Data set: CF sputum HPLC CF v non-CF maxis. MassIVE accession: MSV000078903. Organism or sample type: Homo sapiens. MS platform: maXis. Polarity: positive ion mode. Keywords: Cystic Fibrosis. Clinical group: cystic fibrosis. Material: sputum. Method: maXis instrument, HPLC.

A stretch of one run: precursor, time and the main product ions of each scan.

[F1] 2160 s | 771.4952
#MZ,norm. int.
771.488,31
430.914,7
362.925,10
226.951,15
195.000,4
185.076,8
184.073,100
164.005,7

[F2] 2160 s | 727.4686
#MZ,norm. int.
727.460,84
583.511,15
364.261,32
362.278,45
361.274,100
339.285,29
330.276,13
203.178,18
131.084,12
105.071,19

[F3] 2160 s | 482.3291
#MZ,norm. int.
343.308,7
342.308,11
341.305,100
340.152,5
310.313,11
285.274,10
223.066,7
139.116,4
123.117,8
95.083,10

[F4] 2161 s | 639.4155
#MZ,norm. int.
639.406,100
637.372,2
636.438,3
337.200,2
310.304,2
302.180,2
296.296,2
282.278,3
226.951,3
133.087,3

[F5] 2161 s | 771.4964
#MZ,norm. int.
771.487,39
430.908,6
362.926,9
361.276,4
226.949,12
195.003,5
185.074,10
184.073,100

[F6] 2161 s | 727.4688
#MZ,norm. int.
727.461,61
584.510,10
365.271,16
364.259,37
362.276,19
361.272,100
339.286,40
279.270,19
269.224,12
164.006,15

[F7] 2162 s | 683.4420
#MZ,norm. int.
683.433,100
564.364,2
546.349,4
487.270,3
371.103,3
291.230,3
226.955,4
207.028,2
137.109,3
133.085,6

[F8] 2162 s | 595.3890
#MZ,norm. int.
595.380,100
593.347,3
592.471,3
592.419,2
527.283,2
526.286,5
184.072,6
159.971,2
111.042,2
104.107,11

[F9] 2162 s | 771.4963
#MZ,norm. int.
771.486,36
430.910,4
362.925,9
226.952,12
185.076,11
184.073,100
164.007,6

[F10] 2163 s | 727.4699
#MZ,norm. int.
727.461,83
364.261,20
362.278,42
361.275,100
339.289,27
279.269,25
203.181,11
164.008,16
157.101,11
133.103,12

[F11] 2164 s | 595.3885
#MZ,norm. int.
595.382,100
592.456,3
553.362,2
526.285,4
390.358,2
288.146,2
226.960,3
167.980,2
158.962,2
104.107,3

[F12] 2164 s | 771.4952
#MZ,norm. int.
771.487,30
430.918,7
362.923,7
226.951,12
195.003,6
185.076,11
184.072,100
164.007,9

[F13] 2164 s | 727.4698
#MZ,norm. int.
727.462,74
364.259,28
362.277,28
361.273,100
339.290,35
279.269,15
203.177,18
184.076,10
164.008,12
121.100,10

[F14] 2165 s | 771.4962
#MZ,norm. int.
771.487,25
430.918,7
362.925,7
226.951,12
185.076,7
184.073,100
164.007,7

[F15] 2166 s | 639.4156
#MZ,norm. int.
639.409,100
365.129,3
362.932,2
323.258,2
301.224,3
294.977,2
283.273,2
282.281,2
158.966,2
121.020,3

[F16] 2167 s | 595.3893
#MZ,norm. int.
595.382,100
593.478,2
592.466,2
574.427,2
526.278,2
313.271,2
228.219,2
155.070,2
127.028,2
104.106,4

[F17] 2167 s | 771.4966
#MZ,norm. int.
771.491,28
430.913,10
226.951,17
195.004,4
185.078,9
184.074,100
164.006,11
158.965,5

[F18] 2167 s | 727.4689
#MZ,norm. int.
727.458,100
365.268,14
364.258,23
362.276,35
361.274,97
339.290,41
337.268,16
279.263,15
203.177,13
164.005,13

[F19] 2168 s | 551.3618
#MZ,norm. int.
551.354,100
548.385,2
377.400,2
376.400,2
270.278,3
269.296,2
226.914,2
186.089,2
171.070,2
125.137,2

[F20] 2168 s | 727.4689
#MZ,norm. int.
727.461,100
364.260,27
363.279,10
362.278,26
361.273,73
339.289,27
337.275,13
279.266,15
203.179,10
135.117,9

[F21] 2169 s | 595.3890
#MZ,norm. int.
595.381,100
592.461,4
564.421,1
526.295,1
341.191,1
271.149,1
146.979,1
105.113,2
104.106,6
62.060,1

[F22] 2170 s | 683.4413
#MZ,norm. int.
683.435,100
555.383,3
429.102,4
320.252,3
271.031,2
226.949,7
177.110,4
166.096,3
165.088,3
135.091,2

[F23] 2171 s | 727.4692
#MZ,norm. int.
438.302,9
364.261,18
362.277,28
361.273,100
340.289,9
339.288,33
337.272,11
330.278,11
279.267,10
164.006,9

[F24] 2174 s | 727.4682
#MZ,norm. int.
727.461,100
364.262,15
362.277,18
361.274,46
339.288,27
337.278,8
279.269,11
203.179,7
164.008,11
129.053,6

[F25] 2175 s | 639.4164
#MZ,norm. int.
639.408,100
583.728,1
581.392,2
462.267,1
363.244,1
357.353,2
227.951,1
226.953,3
133.079,1
127.044,1

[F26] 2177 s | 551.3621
#MZ,norm. int.
551.355,100
549.338,2
548.381,3
523.389,1
378.412,1
345.239,1
315.195,1
270.281,2
259.117,1
184.074,1

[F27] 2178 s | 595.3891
#MZ,norm. int.
595.382,100
593.468,2
592.420,2
526.281,3
316.283,1
292.244,1
184.075,4
167.976,1
104.107,2
98.984,1

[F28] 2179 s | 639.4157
#MZ,norm. int.
639.408,100
367.268,1
343.166,1
227.956,2
226.951,1
184.070,1
165.096,2
164.119,1
135.094,1
104.108,1

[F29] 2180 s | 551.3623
#MZ,norm. int.
551.356,100
549.332,2
466.277,1
379.176,2
376.396,2
284.295,1
268.295,1
186.100,1
184.071,2
111.040,1

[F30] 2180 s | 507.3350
#MZ,norm. int.
507.329,100
505.313,3
462.266,5
461.264,13
444.244,3
367.320,4
341.304,4
195.001,2
171.064,2
158.963,2

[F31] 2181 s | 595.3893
#MZ,norm. int.
595.381,100
593.457,3
526.292,3
465.242,2
353.148,1
226.948,2
184.074,1
133.109,1
104.107,2
97.063,1

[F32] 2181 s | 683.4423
#MZ,norm. int.
683.436,100
355.071,2
316.181,2
291.231,2
226.952,2
192.114,2
179.118,2
177.109,2
134.028,2
122.032,2

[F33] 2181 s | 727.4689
#MZ,norm. int.
727.461,100
583.504,8
364.263,11
362.275,21
361.273,67
339.289,19
337.274,13
279.273,11
203.178,10
164.008,8

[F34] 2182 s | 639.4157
#MZ,norm. int.
639.408,100
442.884,1
362.938,1
311.328,1
293.234,2
226.951,2
226.899,1
167.980,1
158.967,2
133.088,2

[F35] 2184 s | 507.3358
#MZ,norm. int.
507.329,100
505.293,1
462.265,4
461.263,12
421.223,2
368.334,2
367.315,2
342.306,3
341.306,7
195.004,5

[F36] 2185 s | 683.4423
#MZ,norm. int.
683.432,100
419.190,2
361.278,2
349.175,2
339.280,2
291.231,2
279.264,3
226.947,2
184.072,8
133.085,3

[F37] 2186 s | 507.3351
#MZ,norm. int.
507.328,100
462.270,5
461.263,17
444.260,2
443.255,2
381.298,3
342.310,2
341.304,6
145.997,2
120.965,3

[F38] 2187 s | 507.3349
#MZ,norm. int.
507.328,100
462.267,9
461.265,15
443.252,4
342.307,4
341.303,4
195.002,2
164.006,2
142.062,2
120.964,3

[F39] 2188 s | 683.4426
#MZ,norm. int.
683.434,100
546.355,2
526.307,1
487.279,1
429.091,1
373.197,1
331.203,1
243.136,1
226.949,2
133.084,2

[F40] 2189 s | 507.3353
#MZ,norm. int.
507.328,100
505.309,2
462.269,6
461.263,19
443.251,4
381.293,3
342.308,5
341.304,7
195.005,4
120.964,4

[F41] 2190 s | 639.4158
#MZ,norm. int.
639.408,100
609.522,1
527.285,2
516.322,1
391.300,1
301.134,3
251.912,1
226.948,2
184.075,2
90.977,2

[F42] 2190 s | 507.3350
#MZ,norm. int.
507.327,100
462.267,8
461.264,17
443.251,3
342.304,3
341.305,6
195.003,2
164.007,2
142.060,2
120.966,2

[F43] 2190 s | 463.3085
#MZ,norm. int.
463.303,100
461.330,4
461.282,3
337.158,5
226.956,4
200.096,3
186.086,2
177.167,2
156.073,4
111.042,3

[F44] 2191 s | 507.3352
#MZ,norm. int.
507.329,100
462.267,8
461.266,16
443.251,3
367.317,3
342.313,2
341.303,8
195.003,4
176.989,2
164.007,2

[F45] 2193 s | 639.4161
#MZ,norm. int.
639.408,100
636.414,2
581.280,2
526.281,1
291.231,2
226.949,3
221.135,1
133.089,1
111.078,1
104.105,1

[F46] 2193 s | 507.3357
#MZ,norm. int.
507.328,100
462.264,6
461.262,20
444.258,2
443.248,3
367.317,2
342.308,3
341.306,6
195.003,3
120.966,2

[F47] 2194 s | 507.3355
#MZ,norm. int.
507.328,100
462.265,6
461.263,14
443.255,2
382.295,2
342.311,3
341.305,8
195.002,3
146.000,2
120.964,3

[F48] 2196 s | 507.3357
#MZ,norm. int.
507.328,100
504.367,2
463.276,2
462.266,7
461.265,14
381.294,2
343.323,2
342.306,2
341.305,7
195.002,3

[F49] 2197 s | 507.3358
#MZ,norm. int.
507.329,100
463.271,2
462.265,5
461.263,13
443.249,3
367.319,2
342.303,3
341.304,7
195.003,4
120.968,2

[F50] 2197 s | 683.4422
#MZ,norm. int.
683.435,100
547.352,8
546.351,4
487.283,5
349.229,2
263.707,3
226.955,3
133.084,3
115.073,4
104.107,6

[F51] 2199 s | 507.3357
#MZ,norm. int.
507.329,100
463.270,3
462.265,7
461.263,17
443.255,2
367.320,2
342.309,2
341.305,4
195.004,4
120.966,5

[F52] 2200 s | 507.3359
#MZ,norm. int.
507.328,100
463.267,2
462.264,6
461.264,13
381.293,2
367.316,2
342.308,3
341.305,5
195.003,2
120.965,2

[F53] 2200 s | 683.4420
#MZ,norm. int.
547.354,40
546.357,100
487.278,36
399.422,31
397.219,33
337.262,33
292.234,36
227.948,30
158.964,31
104.105,51

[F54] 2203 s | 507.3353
#MZ,norm. int.
507.330,100
462.268,7
461.264,13
444.261,2
381.295,2
342.309,6
341.304,8
195.002,4
145.999,2
120.966,4

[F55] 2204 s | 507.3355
#MZ,norm. int.
507.329,100
463.266,2
462.266,9
461.263,17
381.295,2
342.308,2
341.303,5
195.005,3
164.009,2
120.966,4

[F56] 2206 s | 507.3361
#MZ,norm. int.
507.329,100
463.266,2
462.268,8
461.264,17
444.250,2
443.257,2
342.308,3
341.304,8
195.002,5
120.965,2

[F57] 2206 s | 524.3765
#MZ,norm. int.
524.371,6
522.592,4
465.234,13
341.308,4
185.076,8
184.073,100
167.980,6
104.107,33

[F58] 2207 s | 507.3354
#MZ,norm. int.
507.329,100
463.271,2
462.265,7
461.263,20
443.252,3
342.308,3
341.303,6
195.003,5
145.996,1
120.966,3

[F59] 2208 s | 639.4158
#MZ,norm. int.
639.408,100
581.403,1
526.296,1
365.147,2
292.229,1
264.270,1
226.955,1
184.075,2
177.115,1
158.969,1

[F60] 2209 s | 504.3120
#MZ,norm. int.
463.267,6
462.267,17
461.265,100
443.252,10
381.297,7
342.307,9
341.305,32
195.002,13
145.996,8
120.966,12
